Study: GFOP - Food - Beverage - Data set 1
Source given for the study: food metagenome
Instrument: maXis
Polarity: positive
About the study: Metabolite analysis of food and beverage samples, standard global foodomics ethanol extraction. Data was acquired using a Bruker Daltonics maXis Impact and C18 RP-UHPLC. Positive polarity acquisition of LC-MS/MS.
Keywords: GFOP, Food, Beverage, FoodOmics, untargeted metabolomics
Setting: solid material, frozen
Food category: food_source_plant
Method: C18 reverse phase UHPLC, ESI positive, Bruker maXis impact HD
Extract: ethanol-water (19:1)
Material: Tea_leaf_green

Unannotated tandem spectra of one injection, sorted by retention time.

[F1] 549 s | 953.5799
184.0761 Th, 0.6
313.2738 Th, 1.3
659.3596 Th, 1.4
697.3372 Th, 2.2
698.3475 Th, 0.9
791.5220 Th, 0.7
813.5041 Th, 1.8
814.5111 Th, 2.1
815.5041 Th, 0.6
893.4740 Th, 0.8
951.5783 Th, 0.9
953.5803 Th, 100.0

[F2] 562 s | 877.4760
184.0717 Th, 2.8
583.2457 Th, 5.5
584.2563 Th, 2.7
621.2318 Th, 6.9
820.5540 Th, 2.8
875.4637 Th, 1.7
877.4713 Th, 100.0

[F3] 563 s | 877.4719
259.2037 Th, 2.5
516.4801 Th, 2.6
534.4746 Th, 2.5
583.2552 Th, 6.5
597.4189 Th, 5.2
621.2407 Th, 6.2
820.5670 Th, 2.7
877.4703 Th, 100.0

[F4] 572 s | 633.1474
223.0615 Th, 5.9
224.0631 Th, 2.1
225.0582 Th, 3.7
281.0513 Th, 1.6
285.0056 Th, 1.5
286.0040 Th, 1.6
287.0127 Th, 2.4
299.0581 Th, 3.0
301.0613 Th, 2.8
355.0702 Th, 3.9
356.0700 Th, 3.1
357.0655 Th, 9.5
633.1488 Th, 100.0

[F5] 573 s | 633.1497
223.0635 Th, 3.9
224.0654 Th, 2.7
225.0402 Th, 3.3
225.0605 Th, 3.4
281.0528 Th, 4.8
287.0039 Th, 2.7
301.0579 Th, 4.1
355.0740 Th, 4.4
356.0687 Th, 4.2
357.0681 Th, 6.2
359.0360 Th, 3.3
633.1506 Th, 100.0

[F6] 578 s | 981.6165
282.2746 Th, 1.7
306.2759 Th, 9.6
307.2807 Th, 2.1
308.2922 Th, 8.4
575.5005 Th, 7.4
576.5070 Th, 3.9
577.5154 Th, 2.3
697.3430 Th, 1.7
698.3382 Th, 1.7
979.5982 Th, 2.9
981.6140 Th, 100.0

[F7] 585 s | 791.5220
184.0731 Th, 16.5
259.2056 Th, 1.9
497.3107 Th, 5.5
498.3121 Th, 1.6
535.2889 Th, 9.5
536.2879 Th, 2.9
613.4890 Th, 6.0
737.4705 Th, 6.4
788.5414 Th, 1.5
789.5164 Th, 2.3
791.5293 Th, 100.0

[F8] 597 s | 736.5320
575.5052 Th, 2.7
736.5340 Th, 100.0

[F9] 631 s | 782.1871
184.0728 Th, 51.3
284.8119 Th, 2.8
356.0622 Th, 3.0
357.0682 Th, 10.0
358.0719 Th, 3.5
361.0270 Th, 3.3
609.4458 Th, 3.2
778.5704 Th, 2.6
782.1888 Th, 100.0

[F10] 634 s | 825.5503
284.8150 Th, 3.2
336.2673 Th, 2.9
519.2917 Th, 11.3
547.3297 Th, 6.9
825.5498 Th, 100.0

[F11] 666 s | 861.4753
190.9004 Th, 3.4
583.2522 Th, 8.6
584.2515 Th, 2.3
605.2407 Th, 11.6
606.2341 Th, 3.3
639.5043 Th, 2.1
861.4760 Th, 100.0

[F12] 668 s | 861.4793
190.9022 Th, 2.1
208.9185 Th, 1.1
301.2098 Th, 1.1
583.2495 Th, 5.3
584.2594 Th, 2.7
585.2549 Th, 1.5
605.2340 Th, 4.5
606.2518 Th, 2.6
639.5008 Th, 1.6
861.4775 Th, 100.0

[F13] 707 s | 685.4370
685.4363 Th, 100.0

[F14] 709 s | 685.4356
685.4355 Th, 100.0

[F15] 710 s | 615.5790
158.9626 Th, 1.7
615.5800 Th, 100.0

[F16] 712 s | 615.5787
158.9628 Th, 2.2
615.5784 Th, 100.0

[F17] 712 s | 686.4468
226.9507 Th, 3.9
670.7765 Th, 7.1
671.1172 Th, 9.7
683.4362 Th, 5.9
686.4498 Th, 100.0

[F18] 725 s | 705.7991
158.9639 Th, 11.8
226.9553 Th, 7.9
690.1304 Th, 15.2
705.7999 Th, 100.0

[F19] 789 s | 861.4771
90.9762 Th, 3.1
158.9620 Th, 6.8
200.9508 Th, 7.8
226.9507 Th, 24.1
283.0175 Th, 17.3
317.9034 Th, 3.8
320.8663 Th, 5.0
388.8509 Th, 6.2
430.9132 Th, 3.1
456.8427 Th, 5.5
524.8237 Th, 4.5
576.5004 Th, 3.5
583.2497 Th, 15.4
584.2516 Th, 3.0
605.2344 Th, 11.2
606.2411 Th, 4.3
607.2419 Th, 4.7
609.2816 Th, 3.4
861.4781 Th, 100.0

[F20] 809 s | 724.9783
195.0846 Th, 6.6
582.0167 Th, 8.1
602.0233 Th, 6.0
622.0258 Th, 5.0
681.9529 Th, 14.1
683.9530 Th, 6.8
701.9619 Th, 100.0
702.9622 Th, 21.2
703.9598 Th, 48.0
704.9615 Th, 6.8
711.9563 Th, 26.2
713.9589 Th, 16.5
724.9700 Th, 5.0
